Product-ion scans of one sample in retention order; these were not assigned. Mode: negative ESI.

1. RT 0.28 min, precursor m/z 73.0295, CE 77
```
> 73.0296, 999
```

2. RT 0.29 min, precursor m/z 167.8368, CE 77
```
> 48.9252, 45
> 59.0840, 41
> 64.0029, 48
> 77.9099, 49
> 132.8680, 999
> 141.1147, 37
> 167.8369, 98
```

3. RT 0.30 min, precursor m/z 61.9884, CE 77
```
> 45.9935, 65
> 61.9884, 999
```

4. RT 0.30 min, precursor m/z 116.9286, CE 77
```
> 58.3797, 23
> 99.9260, 440
> 116.9286, 999
```

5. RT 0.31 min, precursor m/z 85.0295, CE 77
```
> 45.1617, 148
> 85.0295, 999
```

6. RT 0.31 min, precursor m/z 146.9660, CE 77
```
> 41.6501, 43
> 42.8770, 43
> 52.8403, 43
> 53.2162, 37
> 61.2549, 42
> 61.9884, 999
> 72.3277, 38
> 105.0459, 52
```

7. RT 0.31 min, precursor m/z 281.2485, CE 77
```
> 50.8647, 165
> 281.2498, 999
```

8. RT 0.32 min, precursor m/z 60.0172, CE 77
```
> 59.9855, 9
> 60.0173, 999
```

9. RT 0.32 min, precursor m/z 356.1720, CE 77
```
> 57.0659, 800
> 124.3015, 999
```

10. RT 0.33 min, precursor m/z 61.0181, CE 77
```
> 60.9932, 10
> 61.0182, 999
```

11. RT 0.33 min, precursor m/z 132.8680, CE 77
```
> 47.0552, 39
> 65.0148, 190
> 66.0098, 39
> 82.9242, 43
> 106.0413, 107
> 132.8681, 999
```

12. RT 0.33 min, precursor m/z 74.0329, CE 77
```
> 45.7786, 130
> 46.6852, 152
> 56.8335, 135
> 74.0330, 999
```

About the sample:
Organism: Escherichia coli
Mass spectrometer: Thermo Orbitrap Exploris 240
Material: bacterial cell pellet
Dose: 4x MIC
Strain: clinical isolate
Time: 2 h
Data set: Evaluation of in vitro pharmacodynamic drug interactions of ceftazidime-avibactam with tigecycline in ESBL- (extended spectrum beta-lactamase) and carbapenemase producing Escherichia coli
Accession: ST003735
